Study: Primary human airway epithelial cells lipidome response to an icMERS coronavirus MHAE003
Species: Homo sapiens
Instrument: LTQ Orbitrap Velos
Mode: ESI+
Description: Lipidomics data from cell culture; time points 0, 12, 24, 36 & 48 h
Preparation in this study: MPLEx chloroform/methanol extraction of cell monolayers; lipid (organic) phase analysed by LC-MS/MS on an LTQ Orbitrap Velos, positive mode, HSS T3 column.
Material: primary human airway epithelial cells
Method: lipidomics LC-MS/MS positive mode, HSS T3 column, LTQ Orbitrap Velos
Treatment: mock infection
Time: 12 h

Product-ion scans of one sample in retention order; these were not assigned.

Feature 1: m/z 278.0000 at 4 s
97.1352 ... 3
115.1489 ... 4
135.1616 ... 4
145.0737 ... 5
165.2102 ... 4
177.1047 ... 6
181.0704 ... 4
187.2029 ... 10
192.1800 ... 9
193.2040 ... 4
201.1932 ... 4
202.2411 ... 8
204.1811 ... 9
206.1797 ... 4
211.1801 ... 4
214.1706 ... 4
218.2307 ... 21
237.1275 ... 11
251.1521 ... 6
259.2735 ... 7
260.3217 ... 100
261.1876 ... 22

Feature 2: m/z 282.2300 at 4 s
196.9886 ... 28
221.1400 ... 32
222.1432 ... 100
226.2066 ... 21

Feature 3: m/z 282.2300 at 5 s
128.1262 ... 6
138.0913 ... 5
165.0573 ... 5
197.0110 ... 7
205.9738 ... 3
207.0573 ... 10
210.0605 ... 5
210.7758 ... 4
219.1794 ... 13
222.1969 ... 37
223.1450 ... 13
225.2677 ... 6
238.2906 ... 24
239.1710 ... 17
241.1395 ... 10
241.9350 ... 4
246.2294 ... 19
254.3206 ... 13
264.2842 ... 100
265.2779 ... 65
266.1542 ... 9
273.8139 ... 6

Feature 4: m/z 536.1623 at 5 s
149.0446 ... 49
167.0551 ... 17
221.0838 ... 11
223.0632 ... 9
225.0427 ... 3
239.0943 ... 6
281.0506 ... 58
299.0612 ... 100
326.9644 ... 3
341.0169 ... 7
344.9755 ... 21
359.0277 ... 17
415.0356 ... 44
503.1051 ... 3

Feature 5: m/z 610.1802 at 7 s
149.0444 ... 16
167.0549 ... 6
221.0836 ... 25
225.0424 ... 3
239.0940 ... 16
281.0505 ... 13
285.0089 ... 29
299.0609 ... 22
344.9749 ... 5
355.0688 ... 100
400.9836 ... 10
415.0353 ... 10
418.9947 ... 8
489.0526 ... 2

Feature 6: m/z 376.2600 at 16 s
97.1063 ... 2
137.0272 ... 4
169.1884 ... 4
209.2555 ... 2
245.2641 ... 2
253.2396 ... 3
257.2361 ... 2
293.3589 ... 9
295.1863 ... 9
299.3260 ... 2
302.2733 ... 5
313.2266 ... 32
316.1193 ... 2
331.2325 ... 51
333.9799 ... 3
341.0921 ... 58
358.3452 ... 34
359.1472 ... 100
360.0049 ... 5
360.8399 ... 2

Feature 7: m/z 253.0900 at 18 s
123.1518 ... 5
151.0037 ... 3
193.1624 ... 9
195.1024 ... 29
196.2138 ... 26
197.2381 ... 4
209.2057 ... 2
211.1600 ... 8
225.2700 ... 2
235.2855 ... 100
236.2399 ... 15

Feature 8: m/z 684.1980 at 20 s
149.0444 ... 50
167.0549 ... 16
171.0419 ... 2
221.0838 ... 41
223.0646 ... 6
225.0424 ... 40
227.0227 ... 2
239.0941 ... 26
267.0010 ... 2
268.9743 ... 3
281.0504 ... 12
285.0091 ... 44
299.0612 ... 22
324.9845 ... 8
341.0169 ... 48
342.9953 ... 5
344.9760 ... 3
355.0683 ... 31
359.0276 ... 100
400.9841 ... 14
418.9940 ... 11
429.0874 ... 4

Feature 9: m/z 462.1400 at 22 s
169.1211 ... 3
177.1844 ... 3
341.3244 ... 2
381.3456 ... 9
398.7219 ... 2
399.3265 ... 14
402.0233 ... 6
416.7666 ... 2
417.3894 ... 6
427.3511 ... 2
444.4433 ... 16
445.2720 ... 100
446.2422 ... 2
453.6880 ... 2

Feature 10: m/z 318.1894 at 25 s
125.0827 ... 12
149.0755 ... 23
153.1573 ... 10
157.1609 ... 78
169.1965 ... 15
179.0964 ... 5
181.2293 ... 9
185.0805 ... 16
198.2003 ... 6
202.2222 ... 7
215.2672 ... 7
217.9981 ... 10
233.0559 ... 12
236.2646 ... 7
240.9317 ... 9
247.3123 ... 6
258.1936 ... 41
259.2378 ... 19
276.3022 ... 25
277.0713 ... 36
283.2994 ... 28
301.2483 ... 100

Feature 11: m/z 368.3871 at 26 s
141.1238 ... 4
188.2349 ... 5
233.1580 ... 7
248.2310 ... 7
263.2907 ... 8
268.2627 ... 11
282.9893 ... 12
298.3736 ... 5
306.0905 ... 10
308.2957 ... 15
309.2231 ... 16
310.2162 ... 22
317.3383 ... 5
322.2278 ... 12
323.2495 ... 21
324.1679 ... 17
325.3622 ... 17
327.1393 ... 23
349.7721 ... 20
350.3919 ... 100
351.3501 ... 77
352.0457 ... 11

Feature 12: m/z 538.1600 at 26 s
149.0445 ... 89
151.0412 ... 18
167.0550 ... 30
169.0514 ... 7
221.0837 ... 12
223.0640 ... 13
239.0948 ... 8
281.0503 ... 48
282.0509 ... 20
283.0477 ... 49
299.0609 ... 86
300.0615 ... 39
301.0581 ... 100
343.0160 ... 8
344.9734 ... 12
345.9736 ... 11
346.9722 ... 27
361.0245 ... 22
415.0354 ... 12
416.0372 ... 9
417.0335 ... 77
505.1066 ... 7

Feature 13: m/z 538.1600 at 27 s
281.1349 ... 13
282.1832 ... 5
283.1338 ... 11
475.3960 ... 3
504.5681 ... 3
505.3251 ... 37
520.1680 ... 10
521.2839 ... 100
522.5911 ... 2

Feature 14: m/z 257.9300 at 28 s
140.1559 ... 9
160.0285 ... 12
220.2786 ... 8
257.9315 ... 100

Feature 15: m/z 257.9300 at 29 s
113.1338 ... 5
114.0004 ... 3
127.9364 ... 3
137.1832 ... 8
140.9554 ... 6
145.9954 ... 8
149.9921 ... 8
157.0480 ... 7
174.0818 ... 10
184.0443 ... 5
197.1182 ... 24
198.2050 ... 25
198.8303 ... 6
211.1527 ... 7
214.1077 ... 6
215.7886 ... 6
216.9699 ... 21
223.1365 ... 18
228.2892 ... 6
230.2616 ... 5
240.2375 ... 57
241.1431 ... 100

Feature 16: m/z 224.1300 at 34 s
110.1282 ... 12
120.0633 ... 10
129.1082 ... 6
140.1612 ... 13
145.9876 ... 9
165.2112 ... 69
167.0227 ... 24
180.1076 ... 8
181.1915 ... 7
183.1846 ... 14
184.1872 ... 17
188.0246 ... 11
197.0732 ... 4
205.1093 ... 5
206.2378 ... 100
208.0058 ... 29
210.1718 ... 3
220.0222 ... 18

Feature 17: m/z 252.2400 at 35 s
138.1770 ... 29
180.2328 ... 100
181.0048 ... 7
210.0551 ... 3
234.2937 ... 10

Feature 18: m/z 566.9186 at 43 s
217.2300 ... 6
353.2599 ... 6
369.3912 ... 6
427.2036 ... 9
439.4622 ... 6
446.2304 ... 16
469.0315 ... 18
477.1901 ... 10
503.2538 ... 14
504.3390 ... 24
507.1823 ... 31
508.2814 ... 6
509.3935 ... 23
511.4982 ... 23
521.6539 ... 11
522.3203 ... 12
523.1700 ... 11
526.0593 ... 21
537.2230 ... 7
549.2358 ... 100
550.1148 ... 19
556.4527 ... 16

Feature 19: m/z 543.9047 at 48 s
296.6850 ... 17
441.3112 ... 11
447.1315 ... 12
455.5356 ... 12
459.3671 ... 16
462.2737 ... 12
469.2504 ... 21
481.2110 ... 34
483.3053 ... 11
484.1906 ... 35
487.4782 ... 33
488.4326 ... 11
499.2519 ... 53
500.1562 ... 12
508.0060 ... 11
509.3508 ... 25
513.2184 ... 19
515.1208 ... 12
516.1093 ... 12
525.4405 ... 43
526.3270 ... 100
527.2108 ... 59

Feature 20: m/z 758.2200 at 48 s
149.0446 ... 39
167.0550 ... 14
184.0731 ... 16
221.0837 ... 33
225.0419 ... 23
237.8080 ... 6
239.0940 ... 19
281.0504 ... 71
299.0610 ... 100
341.0176 ... 31
344.9767 ... 7
355.0695 ... 49
359.0276 ... 67
372.1493 ... 4
415.0357 ... 57
427.4196 ... 4
429.0882 ... 24
450.2603 ... 4
475.0008 ... 5
503.1080 ... 10
651.7127 ... 5
673.4116 ... 5

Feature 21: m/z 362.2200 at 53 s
113.0751 ... 9
181.0840 ... 11
199.1829 ... 18
205.2089 ... 10
232.2552 ... 59
254.2560 ... 11
257.2087 ... 17
265.1643 ... 19
281.2296 ... 16
288.3024 ... 11
299.2263 ... 50
302.1457 ... 25
303.1644 ... 34
316.3451 ... 9
318.2683 ... 15
319.0767 ... 14
320.3216 ... 16
321.0839 ... 26
327.2503 ... 17
328.2257 ... 17
344.0849 ... 83
345.1770 ... 100

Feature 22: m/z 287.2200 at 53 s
97.0044 ... 3
99.0801 ... 2
124.9989 ... 5
128.9528 ... 8
160.9756 ... 6
165.8721 ... 2
168.1426 ... 2
173.9515 ... 3
177.0670 ... 100
185.1163 ... 9
202.1968 ... 3
202.9195 ... 3
203.1273 ... 10
204.9127 ... 3
206.2614 ... 2
224.9643 ... 7
245.0678 ... 4

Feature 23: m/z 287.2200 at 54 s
57.0660 ... 16
111.1303 ... 8
129.0844 ... 23
135.1606 ... 6
137.1401 ... 16
165.1288 ... 20
189.2097 ... 21
199.2473 ... 7
213.1341 ... 35
215.1974 ... 13
224.8227 ... 22
227.2613 ... 100
230.2921 ... 15
241.2623 ... 9
242.2267 ... 34
244.1067 ... 14
246.1502 ... 62
247.0377 ... 6
251.3174 ... 12
255.2083 ... 8
269.3037 ... 99
270.2198 ... 76

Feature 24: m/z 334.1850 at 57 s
109.0662 ... 76
137.0146 ... 12
149.0940 ... 11
151.1717 ... 11
166.0027 ... 12
169.1755 ... 25
187.2050 ... 37
235.1644 ... 11
238.8792 ... 39
242.7347 ... 19
257.2757 ... 16
261.3068 ... 14
269.7635 ... 24
271.2927 ... 60
274.2949 ... 57
275.2112 ... 20
289.2638 ... 100
290.2920 ... 11
299.3622 ... 18
306.3579 ... 13
316.3686 ... 91
317.3317 ... 57

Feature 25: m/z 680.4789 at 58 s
495.5768 ... 24
527.3203 ... 23
532.0157 ... 22
560.2310 ... 22
565.1788 ... 34
568.7141 ... 32
595.4658 ... 25
599.5034 ... 30
607.1620 ... 25
618.2490 ... 27
620.4936 ... 22
621.3340 ... 32
623.8669 ... 50
624.6375 ... 48
626.1016 ... 20
636.2987 ... 24
638.4279 ... 28
645.2438 ... 22
649.9495 ... 26
662.5686 ... 100
663.3608 ... 24
664.3177 ... 28

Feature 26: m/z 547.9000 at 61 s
197.1614 ... 20
255.2341 ... 18
375.4400 ... 17
415.3177 ... 30
445.4799 ... 18
450.9167 ... 17
453.2046 ... 20
460.4371 ... 18
472.3590 ... 18
485.1536 ... 34
487.2056 ... 24
488.0659 ... 37
489.1408 ... 25
502.4972 ... 22
503.3933 ... 37
505.5488 ... 23
512.3423 ... 18
529.3666 ... 55
530.4409 ... 100
531.4404 ... 53
539.3356 ... 17
539.9895 ... 24

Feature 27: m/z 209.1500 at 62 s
103.0790 ... 4
111.1390 ... 2
113.1384 ... 6
131.1321 ... 4
133.1791 ... 5
139.1761 ... 6
163.0930 ... 11
165.1132 ... 6
168.0778 ... 4
187.0114 ... 2
191.1533 ... 100
191.7964 ... 3

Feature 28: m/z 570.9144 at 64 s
347.0986 ... 16
454.2764 ... 16
455.2980 ... 33
471.5122 ... 19
472.2676 ... 25
473.1856 ... 53
479.5178 ... 17
483.2727 ... 18
490.1272 ... 23
497.9972 ... 28
507.8286 ... 38
511.0475 ... 54
524.5610 ... 29
526.0441 ... 100
527.2552 ... 48
529.4575 ... 19
530.1010 ... 30
535.0556 ... 22
536.0391 ... 25
552.7234 ... 62
553.5995 ... 64
554.4052 ... 48

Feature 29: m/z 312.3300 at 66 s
102.1022 ... 15
109.0839 ... 23
152.0466 ... 21
178.2162 ... 14
180.2097 ... 6
183.1596 ... 8
196.1350 ... 36
203.1900 ... 21
215.0832 ... 7
228.0817 ... 18
231.2691 ... 9
234.2001 ... 11
235.2788 ... 7
248.0856 ... 6
251.0663 ... 12
252.3178 ... 39
253.0927 ... 30
267.0981 ... 100
268.0597 ... 9
276.0609 ... 7
282.3085 ... 21
295.3266 ... 89

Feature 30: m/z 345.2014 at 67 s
108.0702 ... 7
170.0692 ... 8
173.0143 ... 10
219.0218 ... 6
235.2738 ... 15
237.0996 ... 13
241.2584 ... 7
274.0067 ... 13
283.2309 ... 89
284.2429 ... 11
286.0706 ... 48
287.0247 ... 9
295.2439 ... 13
301.2824 ... 57
302.2254 ... 12
303.1361 ... 19
304.2019 ... 10
305.0792 ... 19
306.1281 ... 11
311.3544 ... 25
328.2502 ... 55
329.2982 ... 100

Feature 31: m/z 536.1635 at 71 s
149.0444 ... 51
167.0550 ... 18
221.0838 ... 10
223.0629 ... 10
225.0419 ... 4
239.0941 ... 6
281.0504 ... 58
299.0609 ... 100
326.9642 ... 3
341.0166 ... 7
344.9752 ... 21
355.0681 ... 3
359.0275 ... 18
415.0352 ... 46
503.1056 ... 3

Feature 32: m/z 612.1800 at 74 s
149.0444 ... 72
151.0416 ... 18
167.0546 ... 22
221.0835 ... 71
222.0838 ... 16
223.0807 ... 26
239.0937 ... 42
241.0911 ... 18
281.0505 ... 24
283.0474 ... 21
285.0088 ... 92
286.0083 ... 43
287.0057 ... 72
299.0607 ... 47
300.0614 ... 20
301.0580 ... 35
346.9713 ... 14
355.0684 ... 61
356.0694 ... 38
357.0667 ... 100
402.9821 ... 31
420.9924 ... 24

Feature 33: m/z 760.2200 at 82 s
221.2511 ... 17
281.2068 ... 72
282.2676 ... 38
283.2237 ... 44
299.3350 ... 12
341.2101 ... 26
343.2011 ... 18
355.2452 ... 17
357.3947 ... 12
417.0314 ... 17
429.3860 ... 13
430.3291 ... 32
431.2483 ... 76
503.4451 ... 41
504.4215 ... 43
505.3622 ... 100
575.6180 ... 13
587.8674 ... 16
662.4802 ... 12
716.0906 ... 14
742.0431 ... 24
743.0441 ... 26

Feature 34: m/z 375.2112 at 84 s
125.1609 ... 13
127.1412 ... 5
160.1980 ... 6
169.1743 ... 5
173.1876 ... 6
199.2175 ... 6
279.0583 ... 10
286.1829 ... 7
288.2461 ... 9
293.3008 ... 9
303.1509 ... 7
309.2172 ... 7
313.3433 ... 20
313.9704 ... 6
316.2646 ... 31
317.1905 ... 17
331.4074 ... 40
332.2334 ... 33
333.1373 ... 5
335.1391 ... 8
341.3362 ... 41
359.3477 ... 100

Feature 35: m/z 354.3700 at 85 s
103.1260 ... 28
152.1656 ... 7
153.1823 ... 5
186.2076 ... 9
198.2404 ... 10
211.1995 ... 11
227.2286 ... 5
257.0697 ... 21
265.1770 ... 6
269.1988 ... 6
280.2325 ... 10
291.2747 ... 5
294.2849 ... 21
295.0929 ... 59
296.1755 ... 8
311.2058 ... 17
313.0878 ... 16
325.2727 ... 5
333.8736 ... 5
337.4195 ... 100
338.7565 ... 7
345.9400 ... 7

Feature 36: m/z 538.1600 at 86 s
149.0445 ... 80
150.0433 ... 9
151.0412 ... 19
167.0551 ... 26
221.0835 ... 11
223.0636 ... 11
225.0574 ... 8
281.0504 ... 51
282.0499 ... 23
283.0476 ... 57
299.0609 ... 95
300.0613 ... 45
301.0580 ... 100
344.9735 ... 14
346.9731 ... 32
359.0267 ... 8
360.0290 ... 8
361.0247 ... 23
415.0340 ... 13
416.0362 ... 10
417.0338 ... 73
505.1037 ... 7

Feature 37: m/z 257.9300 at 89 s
97.0651 ... 16
98.9747 ... 26
136.9304 ... 29
155.8532 ... 19
160.0284 ... 22
172.9574 ... 21
178.0369 ... 17
190.9924 ... 16
196.0066 ... 19
196.9634 ... 26
257.9322 ... 100

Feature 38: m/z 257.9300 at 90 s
59.0735 ... 2
113.1380 ... 3
161.1076 ... 5
170.0794 ... 2
173.2120 ... 12
195.0217 ... 3
197.0942 ... 22
198.2535 ... 12
199.2551 ... 15
212.2122 ... 12
214.1754 ... 3
215.2276 ... 17
216.2595 ... 4
223.1003 ... 9
240.2709 ... 43
241.2873 ... 100
242.2794 ... 11
244.1015 ... 2

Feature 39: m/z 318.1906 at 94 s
111.1427 ... 2
148.8500 ... 4
163.1915 ... 3
179.1266 ... 9
182.2009 ... 4
193.1878 ... 3
203.2219 ... 3
215.1606 ... 12
224.2027 ... 4
243.3017 ... 7
258.1924 ... 12
259.0414 ... 10
266.2730 ... 12
268.2843 ... 3
273.3097 ... 23
275.2859 ... 8
277.0399 ... 5
289.0241 ... 5
301.3441 ... 100

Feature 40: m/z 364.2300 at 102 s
115.1145 ... 14
123.0739 ... 41
149.1631 ... 21
153.1471 ... 13
169.2117 ... 15
183.1827 ... 12
233.2449 ... 11
248.2591 ... 15
259.1350 ... 11
261.0542 ... 22
266.1700 ... 33
280.3080 ... 13
301.3465 ... 41
304.2139 ... 20
305.1000 ... 14
318.8427 ... 13
322.2221 ... 9
323.2021 ... 21
329.2465 ... 18
345.4146 ... 17
346.4023 ... 100
347.3767 ... 35

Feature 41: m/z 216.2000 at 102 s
106.9197 ... 4
110.0298 ... 4
113.9812 ... 3
129.0791 ... 4
198.1846 ... 100

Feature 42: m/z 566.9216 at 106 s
335.3177 ... 36
351.3663 ... 14
364.4160 ... 18
409.1507 ... 12
446.0066 ... 12
469.2831 ... 22
482.1649 ... 16
487.3626 ... 21
499.3589 ... 17
506.5404 ... 40
507.1985 ... 29
509.1874 ... 23
510.0093 ... 18
511.5071 ... 28
517.7285 ... 10
522.3774 ... 21
523.2086 ... 20
526.1340 ... 75
528.3780 ... 11
548.8568 ... 100
549.7896 ... 81
550.7526 ... 21

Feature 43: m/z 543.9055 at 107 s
386.2470 ... 17
439.6783 ... 24
445.4655 ... 23
446.1693 ... 23
455.2786 ... 15
459.3561 ... 21
463.6715 ... 30
478.5464 ... 15
480.3536 ... 25
481.3896 ... 59
484.2115 ... 53
485.5747 ... 27
495.5160 ... 33
498.7526 ... 30
499.8707 ... 43
500.5480 ... 16
501.4076 ... 23
515.2862 ... 15
523.2316 ... 30
525.4538 ... 82
526.2413 ... 97
527.3171 ... 100

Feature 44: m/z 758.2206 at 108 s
149.0444 ... 65
167.0552 ... 28
184.0727 ... 8
184.8858 ... 5
221.0835 ... 28
225.0420 ... 35
239.0943 ... 17
259.1361 ... 6
281.0502 ... 63
285.0084 ... 10
299.0610 ... 100
324.9882 ... 5
341.0168 ... 32
344.9750 ... 14
355.0692 ... 39
359.0275 ... 77
415.0356 ... 52
429.0857 ... 14
480.9677 ... 5
503.5039 ... 5
540.0766 ... 5
582.7690 ... 5

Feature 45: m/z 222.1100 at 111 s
58.0756 ... 14
99.1227 ... 6
151.9417 ... 12
161.9816 ... 25
167.1002 ... 11
179.0201 ... 27
179.8661 ... 13
181.1193 ... 54
182.9370 ... 7
199.0710 ... 13
204.2407 ... 100
205.0744 ... 23
213.1011 ... 12

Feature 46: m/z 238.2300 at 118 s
104.0886 ... 4
124.1482 ... 87
124.9061 ... 11
134.9144 ... 4
136.1638 ... 4
138.1501 ... 91
139.1644 ... 100
139.9883 ... 5
146.1164 ... 6
162.2108 ... 10
166.9587 ... 19
177.9278 ... 8
179.1623 ... 15
192.1369 ... 3
194.1660 ... 3
196.1705 ... 27
197.1044 ... 73
198.0946 ... 16
221.2049 ... 33
222.1290 ... 8

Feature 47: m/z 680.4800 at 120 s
431.4034 ... 9
509.3978 ... 13
534.0907 ... 10
539.0729 ... 15
559.2319 ... 20
560.3760 ... 10
561.6812 ... 11
583.1620 ... 19
599.6005 ... 13
617.3589 ... 30
620.1791 ... 17
621.0419 ... 29
622.3497 ... 10
624.6781 ... 29
636.3817 ... 18
637.2462 ... 17
644.5954 ... 14
645.4381 ... 12
650.7191 ... 14
658.0708 ... 21
662.3544 ... 100
663.3221 ... 41

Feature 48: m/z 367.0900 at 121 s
195.1952 ... 4
205.1727 ... 7
215.2652 ... 5
223.2765 ... 4
235.7466 ... 4
269.2859 ... 9
277.1042 ... 4
283.1187 ... 6
287.2374 ... 4
289.2690 ... 3
293.3514 ... 5
303.2686 ... 4
307.2437 ... 17
309.2328 ... 36
321.3105 ... 13
322.3000 ... 4
323.2004 ... 7
325.0867 ... 4
331.2961 ... 11
340.1896 ... 14
349.2882 ... 100
350.2354 ... 5

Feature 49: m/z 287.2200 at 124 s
97.0049 ... 4
98.9834 ... 3
104.8844 ... 2
124.9999 ... 5
128.9530 ... 9
160.9763 ... 5
177.0671 ... 100
181.8731 ... 2
185.1169 ... 8
200.8298 ... 2
203.1263 ... 11
222.9683 ... 5
224.9646 ... 7
259.2079 ... 2
274.1599 ... 2

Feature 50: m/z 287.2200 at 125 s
157.1498 ... 10
163.7975 ... 4
165.1143 ... 12
177.2065 ... 45
186.1539 ... 3
196.9872 ... 10
199.2118 ... 3
213.1566 ... 10
214.1586 ... 4
223.1083 ... 6
225.0080 ... 5
226.0594 ... 16
227.2285 ... 100
228.0285 ... 18
241.2504 ... 17
243.1211 ... 3
249.0395 ... 2
259.1669 ... 9
260.1091 ... 5
264.2325 ... 8
268.7628 ... 4
270.2018 ... 21

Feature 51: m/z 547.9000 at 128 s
279.2317 ... 13
307.8634 ... 19
403.3957 ... 12
427.0156 ... 19
434.1463 ... 16
450.2525 ... 26
460.5426 ... 11
463.3499 ... 20
467.4455 ... 27
485.3700 ... 18
488.1115 ... 44
489.5545 ... 19
491.3930 ... 17
503.3187 ... 30
504.2409 ... 17
511.4578 ... 15
516.4907 ... 26
529.7493 ... 100
530.5778 ... 87
531.5127 ... 15
536.8235 ... 22
539.8976 ... 16

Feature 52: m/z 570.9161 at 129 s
343.3810 ... 19
367.1291 ... 11
397.1777 ... 14
409.2590 ... 14
447.8372 ... 11
455.3112 ... 20
459.4666 ... 13
472.1562 ... 16
473.2521 ... 24
491.1074 ... 11
507.8061 ... 15
510.2951 ... 21
511.1018 ... 72
512.0056 ... 18
512.9965 ... 13
525.5182 ... 14
526.2713 ... 31
527.3027 ... 38
552.4327 ... 22
553.3466 ... 100
554.3875 ... 50
561.5826 ... 18

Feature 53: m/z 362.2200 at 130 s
82.9012 ... 10
113.0941 ... 15
219.2587 ... 8
232.2519 ... 49
245.1325 ... 9
256.9937 ... 9
263.7475 ... 21
281.2069 ... 13
289.7272 ... 7
299.3641 ... 34
300.2540 ... 18
302.2342 ... 35
303.1160 ... 9
304.2582 ... 10
317.2337 ... 47
318.1838 ... 23
319.1181 ... 26
320.8803 ... 29
327.4040 ... 20
342.8898 ... 9
344.1480 ... 100
345.1677 ... 87

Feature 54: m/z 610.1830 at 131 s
149.0446 ... 17
167.0552 ... 5
221.0838 ... 23
225.0420 ... 2
239.0945 ... 16
281.0506 ... 11
285.0091 ... 29
299.0612 ... 22
344.9754 ... 5
355.0693 ... 100
400.9838 ... 10
415.0359 ... 10
418.9948 ... 7
489.0542 ... 2

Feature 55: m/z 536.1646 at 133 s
149.0446 ... 49
167.0551 ... 17
221.0838 ... 11
223.0631 ... 10
225.0427 ... 3
239.0942 ... 7
281.0506 ... 57
299.0612 ... 100
326.9650 ... 3
341.0168 ... 7
344.9757 ... 21
355.0697 ... 2
359.0276 ... 17
415.0355 ... 47
503.1079 ... 2

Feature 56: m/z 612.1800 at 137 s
149.0445 ... 64
151.0412 ... 14
167.0548 ... 21
221.0836 ... 60
222.0843 ... 11
223.0806 ... 26
239.0941 ... 42
241.0909 ... 18
281.0507 ... 30
283.0475 ... 20
285.0088 ... 84
286.0098 ... 36
287.0059 ... 81
299.0610 ... 34
300.0616 ... 19
301.0575 ... 28
346.9726 ... 13
355.0683 ... 60
356.0697 ... 38
357.0661 ... 100
402.9806 ... 30
420.9904 ... 23

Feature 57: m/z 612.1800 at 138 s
221.1668 ... 4
223.2322 ... 3
267.0519 ... 3
281.2132 ... 5
283.2452 ... 4
355.1786 ... 64
356.2070 ... 43
357.2076 ... 100
371.3128 ... 4
373.3540 ... 6
513.9256 ... 3
552.1223 ... 2
579.4133 ... 10
594.5686 ... 11
595.3713 ... 5

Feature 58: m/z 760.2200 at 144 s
281.1176 ... 90
282.1089 ... 43
283.1917 ... 57
341.3195 ... 15
343.1543 ... 14
355.2780 ... 18
417.1137 ... 21
429.3380 ... 26
431.2091 ... 53
503.3294 ... 33
504.3390 ... 35
505.3324 ... 100
520.4389 ... 12
575.8867 ... 12
595.4767 ... 13
662.2535 ... 14
697.6211 ... 14
707.8060 ... 18
725.6771 ... 10
741.9818 ... 22
742.8588 ... 23
743.7168 ... 13

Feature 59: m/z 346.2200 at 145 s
108.1178 ... 5
157.1676 ... 6
183.2069 ... 12
197.1618 ... 4
215.0373 ... 6
239.3007 ... 5
243.2332 ... 8
256.2149 ... 12
256.9870 ... 17
258.2143 ... 5
259.1302 ... 5
269.2520 ... 9
282.7345 ... 12
286.1277 ... 17
287.1048 ... 16
289.0730 ... 13
301.3698 ... 48
302.2021 ... 8
305.1429 ... 10
317.1956 ... 4
328.2459 ... 39
329.2968 ... 100

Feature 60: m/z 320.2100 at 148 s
93.0925 ... 6
99.1214 ... 12
149.0728 ... 7
159.0245 ... 6
215.2683 ... 18
220.1964 ... 10
221.0320 ... 6
241.2216 ... 6
245.1143 ... 9
257.2962 ... 12
259.1536 ... 6
260.0824 ... 35
261.1816 ... 12
262.3210 ... 23
263.2878 ... 8
276.1716 ... 24
279.0775 ... 30
279.8952 ... 16
285.0664 ... 36
302.3582 ... 100
303.2261 ... 57
304.0559 ... 22

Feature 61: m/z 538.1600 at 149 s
149.0445 ... 76
150.0432 ... 8
151.0412 ... 20
167.0550 ... 25
169.0514 ... 7
221.0832 ... 8
223.0646 ... 9
239.0939 ... 7
281.0506 ... 38
282.0509 ... 19
283.0476 ... 51
299.0608 ... 77
300.0616 ... 32
301.0584 ... 100
343.0153 ... 10
344.9740 ... 8
346.9732 ... 24
359.0276 ... 9
361.0249 ... 20
415.0358 ... 9
416.0361 ... 10
417.0334 ... 69

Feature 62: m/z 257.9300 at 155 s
104.1067 ... 100
113.0598 ... 71
128.0706 ... 47
136.9324 ... 29
157.1329 ... 43
160.0276 ... 71
178.0366 ... 42
218.8888 ... 27
222.1115 ... 69
223.1336 ... 53
240.1213 ... 54

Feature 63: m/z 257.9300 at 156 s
114.0985 ... 6
128.0030 ... 2
130.0988 ... 6
135.0916 ... 5
142.1833 ... 5
158.8864 ... 3
167.1635 ... 5
184.2034 ... 2
185.1949 ... 7
211.1381 ... 4
213.2480 ... 9
217.0646 ... 11
222.2832 ... 13
223.1823 ... 6
229.2590 ... 6
230.1787 ... 2
239.2755 ... 42
240.2712 ... 69
241.2271 ... 100
